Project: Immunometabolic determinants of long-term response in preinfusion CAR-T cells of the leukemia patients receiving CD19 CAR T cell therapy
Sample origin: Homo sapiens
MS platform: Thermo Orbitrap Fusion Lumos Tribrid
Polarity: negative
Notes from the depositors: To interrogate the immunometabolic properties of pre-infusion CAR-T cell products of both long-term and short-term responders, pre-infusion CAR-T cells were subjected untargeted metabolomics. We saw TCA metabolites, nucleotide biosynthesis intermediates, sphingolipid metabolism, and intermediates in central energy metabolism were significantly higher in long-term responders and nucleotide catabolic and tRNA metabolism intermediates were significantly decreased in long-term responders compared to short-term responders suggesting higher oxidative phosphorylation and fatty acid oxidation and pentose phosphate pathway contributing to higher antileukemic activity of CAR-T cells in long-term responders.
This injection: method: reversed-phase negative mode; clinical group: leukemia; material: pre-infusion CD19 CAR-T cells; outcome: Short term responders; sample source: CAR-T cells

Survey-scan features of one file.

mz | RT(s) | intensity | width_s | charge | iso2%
146.9389 | 260 | 2.4e5 | 17 | - | -
126.9052 | 260 | 1.4e5 | 6 | - | -
165.0753 | 260 | 1.3e5 | 4 | 1 | -
158.9789 | 260 | 6.7e4 | 18 | - | -
202.0499 | 260 | 6.3e4 | 9 | - | -
206.1742 | 260 | 4.8e4 | 3 | - | -
219.8457 | 261 | 6.2e4 | 14 | - | -
180.9737 | 261 | 4.7e4 | 74 | - | -
233.9310 | 262 | 8.7e4 | 17 | - | -
102.9489 | 262 | 4.9e4 | 17 | - | -
199.0083 | 263 | 2.2e5 | 4 | 1 | -
719.7624 | 264 | 6.6e4 | 3 | 2 | -
180.0340 | 264 | 5.5e4 | 3 | - | -
285.9091 | 264 | 5.4e4 | 15 | - | -
257.8194 | 264 | 4.4e4 | 13 | - | -
124.1221 | 265 | 9.8e4 | 3 | - | -
122.0249 | 265 | 9.2e4 | 15 | - | -
111.0201 | 266 | 9.4e4 | 4 | - | -
161.0458 | 267 | 1.5e5 | 205 | - | -
201.6826 | 268 | 1.0e5 | 7 | - | -
152.0728 | 268 | 1.1e5 | 2 | - | -
202.1057 | 268 | 8.0e4 | 7 | - | -
150.8142 | 268 | 7.8e4 | 4 | - | -
111.0200 | 268 | 7.5e4 | 3 | - | -
726.1618 | 268 | 7.1e4 | 4 | - | -
575.0920 | 268 | 6.9e4 | 5 | - | -
387.0582 | 268 | 5.2e4 | 4 | - | -
528.1252 | 268 | 5.0e4 | 3 | - | -
476.0191 | 268 | 4.5e4 | 4 | - | -
550.1077 | 268 | 4.4e4 | 3 | - | -
355.0572 | 269 | 3.4e5 | 4 | - | -
269.9700 | 269 | 3.4e5 | 4 | 1 | 41
202.0932 | 269 | 3.0e5 | 6 | - | -
359.0687 | 269 | 2.9e5 | 4 | - | -
133.0603 | 269 | 2.2e5 | 2 | - | -
392.0373 | 269 | 2.2e5 | 4 | - | -
354.0653 | 269 | 2.2e5 | 4 | 1 | -
172.0495 | 269 | 1.9e5 | 4 | - | -
202.0962 | 269 | 1.8e5 | 6 | - | -
151.3256 | 269 | 1.8e5 | 3 | - | -
105.0743 | 269 | 1.7e5 | 2 | - | -
117.9288 | 269 | 1.6e5 | 7 | - | -
202.4745 | 269 | 1.3e5 | 4 | 3 | -
808.3123 | 269 | 1.3e5 | 7 | - | -
201.9987 | 269 | 1.3e5 | 3 | - | -
202.0994 | 269 | 1.2e5 | 7 | - | -
149.0648 | 269 | 1.2e5 | 3 | - | -
365.0760 | 269 | 1.2e5 | 4 | - | -
529.1171 | 269 | 1.1e5 | 3 | - | -
325.1188 | 269 | 1.1e5 | 3 | - | -
361.0642 | 269 | 1.1e5 | 3 | - | -
562.0582 | 269 | 1.0e5 | 3 | 1 | 33
129.0196 | 269 | 9.2e4 | 239 | - | -
358.0652 | 269 | 9.0e4 | 3 | - | -
346.1096 | 269 | 9.0e4 | 4 | - | -
601.0428 | 269 | 8.4e4 | 4 | - | -
279.9297 | 269 | 8.3e4 | 4 | - | -
187.0614 | 269 | 7.3e4 | 11 | - | -
352.0660 | 269 | 7.0e4 | 3 | - | -
551.0985 | 269 | 7.0e4 | 4 | - | -
546.0873 | 269 | 6.8e4 | 4 | 1 | -
620.0901 | 269 | 6.8e4 | 5 | - | -
201.0713 | 269 | 6.7e4 | 4 | - | -
324.1277 | 269 | 6.7e4 | 3 | - | -
630.0453 | 269 | 6.6e4 | 4 | - | -
748.1447 | 269 | 6.5e4 | 4 | 1 | -
327.1069 | 269 | 6.3e4 | 3 | - | -
234.9932 | 269 | 5.4e4 | 3 | - | -
151.5427 | 269 | 5.3e4 | 3 | - | -
150.6007 | 269 | 5.2e4 | 3 | - | -
456.9934 | 269 | 5.0e4 | 4 | - | -
273.9405 | 269 | 4.9e4 | 5 | - | -
235.0035 | 269 | 4.9e4 | 4 | - | -
201.3522 | 269 | 4.8e4 | 10 | - | -
175.0572 | 269 | 4.8e4 | 4 | - | -
249.0005 | 269 | 4.5e4 | 6 | - | -
249.0477 | 269 | 4.4e4 | 4 | - | -
150.8169 | 270 | 1.8e5 | 3 | - | -
285.9646 | 270 | 1.5e5 | 6 | - | -
315.9064 | 270 | 1.4e5 | 6 | - | -
201.6861 | 270 | 1.2e5 | 8 | - | -
189.0267 | 270 | 1.1e5 | 4 | - | -
414.0190 | 270 | 9.2e4 | 5 | - | -
202.1027 | 270 | 9.1e4 | 4 | - | -
207.0054 | 270 | 8.0e4 | 6 | - | -
537.1378 | 270 | 7.9e4 | 4 | - | -
143.0716 | 270 | 7.7e4 | 19 | - | -
271.0296 | 270 | 7.6e4 | 4 | - | -
579.0605 | 270 | 7.4e4 | 3 | - | -
202.1091 | 270 | 7.0e4 | 4 | - | -
472.9877 | 270 | 6.7e4 | 5 | - | -
394.0341 | 270 | 6.2e4 | 4 | - | -
120.0569 | 270 | 5.0e4 | 4 | - | -
267.0099 | 270 | 4.8e4 | 4 | - | -
178.2920 | 270 | 4.7e4 | 4 | - | -
296.9609 | 270 | 4.6e4 | 4 | - | -
383.0463 | 270 | 4.5e4 | 4 | - | -
363.0779 | 270 | 1.6e5 | 5 | - | -
209.0291 | 270 | 1.2e5 | 5 | - | -
236.0484 | 270 | 1.0e5 | 5 | - | -
240.9668 | 270 | 9.3e4 | 6 | - | -
202.0510 | 270 | 7.3e4 | 11 | - | -
259.0034 | 270 | 6.3e4 | 6 | - | -
291.9990 | 270 | 5.9e4 | 5 | - | -
775.1024 | 270 | 5.3e4 | 4 | - | -
231.0878 | 270 | 4.5e4 | 10 | - | -
293.0114 | 270 | 4.5e4 | 6 | - | -
202.0550 | 271 | 9.2e4 | 4 | - | -
267.9984 | 271 | 8.5e4 | 6 | - | -
543.1546 | 271 | 7.6e4 | 5 | - | -
345.9757 | 271 | 5.3e4 | 7 | - | -
293.9980 | 271 | 4.4e4 | 6 | - | -
235.0232 | 271 | 1.2e5 | 7 | - | -
424.0479 | 271 | 9.9e4 | 6 | - | -
447.0377 | 271 | 4.4e4 | 6 | - | -
202.0433 | 271 | 4.4e4 | 3 | - | -
241.0402 | 272 | 1.5e5 | 8 | - | -
784.1504 | 272 | 1.0e5 | 6 | 1 | -
257.8194 | 272 | 7.8e4 | 115 | - | -
255.8225 | 272 | 7.5e4 | 133 | - | -
318.9833 | 272 | 5.8e4 | 4 | - | -
111.0201 | 274 | 1.0e5 | 6 | - | -
274.0892 | 274 | 1.5e5 | 4 | 1 | -
202.0580 | 274 | 1.1e5 | 7 | - | -
188.0914 | 274 | 7.7e4 | 4 | - | -
351.0244 | 274 | 4.5e4 | 4 | - | -
112.9994 | 275 | 2.1e5 | 121 | 1 | -
145.9311 | 277 | 2.7e5 | 84 | - | -
146.9389 | 277 | 2.3e5 | 103 | - | -
115.9208 | 277 | 9.2e4 | 5 | - | -
198.9377 | 277 | 8.8e4 | 53 | - | -
233.9311 | 277 | 7.4e4 | 84 | - | -
225.8975 | 277 | 1.7e5 | 57 | - | -
217.8656 | 277 | 1.6e5 | 54 | - | -
111.0201 | 277 | 9.3e4 | 2 | - | -
144.9237 | 277 | 8.0e4 | 75 | - | -
127.8703 | 277 | 6.8e4 | 4 | - | -
135.9022 | 277 | 5.5e4 | 43 | - | -
227.8945 | 277 | 5.4e4 | 54 | - | -
215.8686 | 278 | 2.4e5 | 55 | - | -
307.8563 | 278 | 6.1e4 | 54 | - | -
352.8541 | 279 | 8.3e4 | 40 | - | -
236.9294 | 279 | 5.2e4 | 85 | - | -
221.8425 | 279 | 4.3e4 | 112 | - | -
117.0195 | 279 | 9.8e4 | 11 | - | -
127.0151 | 280 | 1.2e5 | 22 | - | -
111.0201 | 280 | 1.0e5 | 3 | - | -
207.9307 | 280 | 3.4e5 | 74 | - | -
126.9052 | 280 | 1.8e5 | 11 | - | -
117.9288 | 280 | 1.3e5 | 4 | - | -
202.0452 | 280 | 5.4e4 | 4 | - | -
125.8734 | 281 | 1.1e5 | 55 | - | -
420.8416 | 281 | 5.0e4 | 49 | - | -
159.8604 | 281 | 4.9e4 | 51 | - | -
152.1171 | 281 | 1.2e5 | 4 | - | -
124.1221 | 282 | 1.3e5 | 3 | - | -
234.1201 | 282 | 4.8e4 | 3 | - | -
129.0559 | 282 | 7.2e4 | 22 | - | -
123.9466 | 282 | 6.4e4 | 73 | - | -
100.9337 | 283 | 4.8e4 | 76 | - | -
207.8363 | 284 | 2.5e5 | 65 | - | -
115.9209 | 284 | 8.7e4 | 20 | - | -
127.8704 | 284 | 7.1e4 | 51 | - | -
202.0581 | 285 | 1.2e5 | 9 | - | -
160.8424 | 285 | 9.2e4 | 178 | - | -
172.0983 | 286 | 6.3e4 | 4 | - | -
205.8390 | 287 | 2.6e5 | 61 | - | -
173.9264 | 287 | 5.7e4 | 100 | - | -
201.6869 | 287 | 4.8e4 | 5 | - | -
243.0334 | 287 | 5.1e4 | 4 | - | -
126.9052 | 288 | 1.5e5 | 6 | - | -
117.9288 | 288 | 1.2e5 | 8 | - | -
239.9032 | 288 | 6.4e4 | 79 | - | -
157.8633 | 289 | 8.0e4 | 58 | - | -
202.0900 | 289 | 2.5e5 | 19 | - | -
404.0157 | 289 | 1.1e5 | 3 | - | -
209.8336 | 290 | 8.0e4 | 51 | - | -
197.8091 | 291 | 2.5e5 | 37 | - | -
195.8118 | 291 | 2.1e5 | 33 | - | -
117.0195 | 291 | 1.0e5 | 262 | - | -
247.1284 | 291 | 8.2e4 | 3 | - | -
201.0789 | 291 | 6.4e4 | 6 | - | -
202.0562 | 291 | 1.4e5 | 5 | - | -
199.8064 | 291 | 1.1e5 | 42 | - | -
102.9489 | 291 | 4.7e4 | 104 | - | -
171.0124 | 292 | 3.0e5 | 3 | 1 | -
420.1452 | 292 | 6.5e4 | 3 | - | -
202.0611 | 294 | 1.7e5 | 36 | - | -
230.1018 | 295 | 1.5e5 | 4 | 1 | -
117.9288 | 295 | 1.2e5 | 29 | - | -
111.0201 | 295 | 9.7e4 | 5 | - | -
122.0250 | 295 | 9.5e4 | 181 | - | -
159.0666 | 296 | 3.1e5 | 6 | 1 | -
126.9052 | 297 | 1.6e5 | 7 | - | -
219.8457 | 298 | 7.2e4 | 130 | - | -
202.0572 | 299 | 1.4e5 | 6 | - | -
162.8395 | 300 | 8.6e4 | 164 | - | -
157.0510 | 300 | 1.1e5 | 35 | 1 | -
111.0201 | 300 | 9.6e4 | 3 | - | -
121.0297 | 303 | 1.3e5 | 17 | - | -
202.0520 | 303 | 5.8e4 | 10 | - | -
165.0196 | 303 | 2.8e5 | 12 | 1 | -
225.0078 | 303 | 8.4e4 | 3 | - | -
202.0580 | 303 | 7.3e4 | 6 | - | -
201.6820 | 303 | 5.3e4 | 5 | - | -
126.9052 | 305 | 1.6e5 | 9 | - | -
127.0766 | 306 | 5.0e4 | 16 | - | -
277.0833 | 307 | 5.9e4 | 4 | - | -
127.0151 | 309 | 1.2e5 | 165 | - | -
257.0493 | 309 | 5.8e4 | 4 | - | -
199.0989 | 309 | 5.5e4 | 8 | - | -
202.0900 | 309 | 2.0e5 | 11 | - | -
215.0925 | 309 | 1.0e5 | 12 | 1 | -
202.0599 | 310 | 1.6e5 | 22 | - | -
141.0308 | 310 | 6.2e4 | 197 | - | -
202.0529 | 312 | 9.4e4 | 5 | - | -
202.0994 | 312 | 7.9e4 | 15 | - | -
186.1139 | 313 | 2.3e5 | 4 | 1 | -
247.1188 | 315 | 4.6e4 | 3 | - | -
273.0982 | 315 | 1.7e5 | 5 | 1 | -
129.0559 | 316 | 8.5e4 | 11 | - | -
417.0364 | 317 | 6.4e4 | 3 | - | -
209.0452 | 317 | 6.1e4 | 3 | - | -
217.1082 | 317 | 6.0e4 | 4 | - | -
165.0753 | 318 | 1.9e5 | 3 | 1 | -
208.0806 | 318 | 4.8e4 | 3 | - | -
125.0358 | 319 | 5.8e4 | 96 | - | -
131.0716 | 319 | 1.0e5 | 16 | - | -
111.0202 | 319 | 1.0e5 | 5 | - | -
202.0494 | 320 | 4.3e4 | 9 | - | -
185.0280 | 321 | 6.1e4 | 9 | 1 | -
213.9640 | 323 | 7.7e4 | 4 | - | -
159.0666 | 323 | 2.1e5 | 5 | 1 | -
201.6821 | 324 | 7.6e4 | 13 | - | -
202.4731 | 324 | 6.2e4 | 12 | - | -
130.9928 | 324 | 1.0e5 | 60 | - | -
202.0517 | 324 | 6.1e4 | 3 | - | -
202.1025 | 324 | 5.5e4 | 9 | - | -
195.0647 | 326 | 9.1e4 | 3 | - | -
273.0983 | 326 | 1.8e5 | 4 | 1 | -
109.0409 | 327 | 6.8e4 | 91 | - | -
434.1607 | 328 | 7.4e4 | 3 | - | -
179.0353 | 328 | 5.8e4 | 6 | - | -
135.0451 | 328 | 5.5e4 | 18 | - | -
253.0754 | 328 | 4.4e4 | 4 | - | -
261.0576 | 330 | 6.7e4 | 3 | - | -
202.0548 | 330 | 6.7e4 | 13 | - | -
145.0873 | 331 | 6.6e4 | 8 | - | -
180.9737 | 333 | 5.3e4 | 168 | - | -
165.0753 | 335 | 2.4e5 | 3 | - | -
275.0732 | 335 | 2.2e5 | 3 | 1 | -
307.0109 | 335 | 4.6e4 | 3 | - | -
292.0634 | 336 | 6.1e4 | 3 | - | -
352.0083 | 336 | 5.0e4 | 3 | - | -
808.3124 | 336 | 4.9e4 | 39 | - | -
201.6856 | 337 | 7.4e4 | 5 | - | -
179.0352 | 338 | 9.3e4 | 6 | - | -
202.0454 | 338 | 6.1e4 | 5 | - | -
261.1345 | 338 | 1.2e5 | 3 | - | -
133.0854 | 339 | 9.0e4 | 3 | - | -
200.1308 | 340 | 8.8e4 | 3 | - | -
202.1026 | 340 | 5.6e4 | 12 | - | -
202.0517 | 340 | 5.5e4 | 13 | - | -
202.4719 | 340 | 4.7e4 | 11 | - | -
229.1084 | 341 | 6.7e4 | 3 | - | -
313.0809 | 341 | 5.6e4 | 3 | - | -
127.0767 | 342 | 1.7e5 | 5 | 1 | -
207.0116 | 342 | 1.5e5 | 3 | - | -
231.1239 | 342 | 7.0e4 | 3 | - | -
202.0540 | 345 | 8.5e4 | 10 | - | -
353.0495 | 346 | 9.1e4 | 3 | 1 | -
202.0548 | 347 | 8.7e4 | 9 | - | -
343.1404 | 347 | 5.6e4 | 3 | - | -
145.0872 | 347 | 5.1e4 | 13 | - | -
153.0309 | 349 | 6.3e4 | 11 | - | -
199.0989 | 350 | 1.4e5 | 6 | - | -
155.1081 | 350 | 6.0e4 | 5 | - | -
202.0478 | 350 | 5.8e4 | 5 | - | -
106.0412 | 350 | 5.5e4 | 79 | - | -
173.0822 | 350 | 2.4e5 | 5 | 1 | -
162.9991 | 351 | 7.9e4 | 47 | - | -
394.8911 | 351 | 5.1e4 | 172 | - | -
168.9897 | 351 | 7.3e4 | 36 | - | -
209.0793 | 353 | 1.9e5 | 3 | - | -
125.0974 | 353 | 9.4e4 | 3 | - | -
226.9951 | 354 | 1.5e5 | 57 | - | -
189.1136 | 354 | 8.7e4 | 3 | - | -
202.4731 | 354 | 7.9e4 | 7 | - | -
309.9637 | 354 | 5.1e4 | 3 | - | -
202.0900 | 355 | 2.5e5 | 23 | - | -
228.9941 | 356 | 1.7e5 | 30 | - | -
201.6828 | 356 | 7.3e4 | 3 | - | -
202.0492 | 356 | 4.4e4 | 9 | - | -
202.4762 | 358 | 6.0e4 | 5 | - | -
202.0514 | 358 | 6.6e4 | 6 | - | -
229.1084 | 359 | 8.4e4 | 3 | - | -
193.0511 | 361 | 5.6e4 | 4 | - | -
202.0992 | 362 | 1.0e5 | 5 | - | -
223.0285 | 362 | 1.3e5 | 3 | - | -
165.0308 | 362 | 5.5e4 | 10 | - | -
259.1191 | 363 | 4.6e4 | 7 | - | -
174.9992 | 363 | 5.5e4 | 54 | - | -
202.0578 | 365 | 1.9e5 | 7 | - | -
139.1131 | 365 | 5.3e4 | 3 | - | -
214.1450 | 365 | 2.1e5 | 3 | - | -
243.1241 | 365 | 6.5e4 | 3 | - | -
182.0097 | 365 | 5.7e4 | 13 | - | -
245.1397 | 366 | 6.7e4 | 3 | - | -
138.0199 | 368 | 2.0e5 | 3 | - | -
201.6846 | 369 | 8.8e4 | 17 | - | -
242.9436 | 370 | 4.7e4 | 171 | - | -
145.0873 | 370 | 1.4e5 | 5 | - | -
202.0518 | 370 | 6.1e4 | 7 | - | -
475.1825 | 370 | 4.4e4 | 3 | - | -
202.0607 | 371 | 2.2e5 | 9 | - | -
201.9989 | 375 | 4.3e4 | 5 | - | -
137.0247 | 376 | 1.2e5 | 9 | 1 | -
257.1397 | 376 | 5.1e4 | 6 | - | -
202.0899 | 377 | 3.1e5 | 11 | - | -
315.1454 | 377 | 6.3e4 | 5 | - | -
202.0611 | 377 | 2.7e5 | 11 | - | -
180.9898 | 377 | 2.4e5 | 24 | - | -
223.0285 | 377 | 1.5e5 | 3 | - | -
196.0259 | 377 | 6.2e4 | 5 | - | -
206.9880 | 379 | 1.1e5 | 13 | - | -
223.0954 | 379 | 7.2e4 | 3 | - | -
158.9789 | 380 | 7.5e4 | 200 | - | -
202.0561 | 381 | 1.6e5 | 7 | - | -
185.0822 | 381 | 8.9e4 | 6 | - | -
259.0014 | 382 | 2.7e5 | 51 | 1 | -
514.2849 | 382 | 9.1e4 | 3 | 1 | -
202.1026 | 382 | 7.3e4 | 6 | - | -
202.0514 | 383 | 6.5e4 | 8 | - | -
202.0361 | 383 | 4.8e4 | 5 | - | -
196.9857 | 385 | 6.2e4 | 33 | - | -
146.9662 | 385 | 2.4e5 | 185 | - | -
210.9999 | 386 | 1.7e5 | 24 | - | -
244.9858 | 386 | 1.4e5 | 26 | - | -
202.0993 | 386 | 1.2e5 | 7 | - | -
168.0305 | 386 | 6.3e4 | 9 | - | -
193.0100 | 386 | 5.9e4 | 32 | - | -
159.1030 | 387 | 5.8e4 | 5 | - | -
202.0461 | 389 | 9.6e4 | 10 | - | -
202.0402 | 389 | 5.3e4 | 8 | - | -
202.1151 | 389 | 5.0e4 | 19 | - | -
228.1607 | 389 | 3.2e5 | 3 | 1 | -
299.0268 | 389 | 8.2e4 | 3 | - | -
259.1555 | 389 | 7.1e4 | 3 | - | -
228.9943 | 389 | 6.6e4 | 6 | - | -
257.1397 | 389 | 5.3e4 | 4 | - | -
273.0171 | 390 | 1.9e5 | 91 | - | -
112.9994 | 391 | 2.0e5 | 13 | - | -
202.0454 | 392 | 5.6e4 | 3 | - | -
187.0190 | 393 | 4.5e4 | 85 | - | -
192.9900 | 393 | 3.0e5 | 38 | - | -
202.0612 | 395 | 2.9e5 | 15 | - | -
201.6854 | 395 | 1.1e5 | 12 | - | -
223.0200 | 395 | 7.8e4 | 146 | - | -
207.0659 | 395 | 5.9e4 | 3 | - | -
202.0578 | 396 | 2.8e5 | 7 | - | -
207.0053 | 396 | 7.2e4 | 56 | - | -
201.0002 | 396 | 6.9e4 | 76 | - | -
202.1025 | 398 | 1.0e5 | 8 | - | -
164.9972 | 400 | 1.0e5 | 64 | - | -
129.9760 | 400 | 6.8e4 | 188 | - | -
202.4747 | 402 | 1.3e5 | 10 | - | -
202.0405 | 402 | 6.7e4 | 6 | - | -
202.0521 | 402 | 1.1e5 | 9 | - | -
287.1503 | 403 | 4.9e4 | 3 | - | -
202.0549 | 403 | 2.0e5 | 5 | - | -
173.1187 | 403 | 9.1e4 | 3 | - | -
201.3519 | 403 | 6.2e4 | 18 | - | -
237.1109 | 404 | 6.4e4 | 3 | - | -
296.1238 | 405 | 7.6e4 | 3 | - | -
152.0356 | 405 | 2.7e5 | 6 | - | -
202.0454 | 405 | 7.6e4 | 6 | - | -
202.1146 | 405 | 4.7e4 | 3 | - | -
236.0965 | 406 | 1.2e5 | 3 | - | -
211.0977 | 406 | 7.9e4 | 7 | - | -
167.1080 | 406 | 6.0e4 | 4 | - | -
183.0050 | 407 | 8.5e4 | 8 | - | -
142.9928 | 407 | 6.7e4 | 144 | - | -
202.0580 | 407 | 3.2e5 | 19 | - | -
159.1030 | 407 | 1.1e5 | 3 | - | -
417.2135 | 407 | 6.1e4 | 4 | - | -
202.0346 | 408 | 5.2e4 | 5 | - | -
202.1186 | 408 | 4.6e4 | 5 | - | -
176.9982 | 409 | 2.2e5 | 13 | - | -
208.9840 | 409 | 1.8e5 | 15 | - | -
202.4722 | 409 | 1.1e5 | 5 | - | -
315.0275 | 410 | 8.2e4 | 86 | - | -
216.9931 | 410 | 7.8e4 | 11 | - | -
294.0656 | 410 | 6.8e4 | 3 | - | -
152.9972 | 411 | 2.6e5 | 10 | - | -
213.0152 | 411 | 1.5e5 | 6 | - | -
357.0620 | 411 | 6.9e4 | 3 | - | -
273.1711 | 411 | 6.5e4 | 3 | - | -
202.0517 | 412 | 1.1e5 | 6 | - | -
310.1639 | 412 | 5.6e4 | 3 | - | -
239.1293 | 412 | 4.5e4 | 3 | - | -
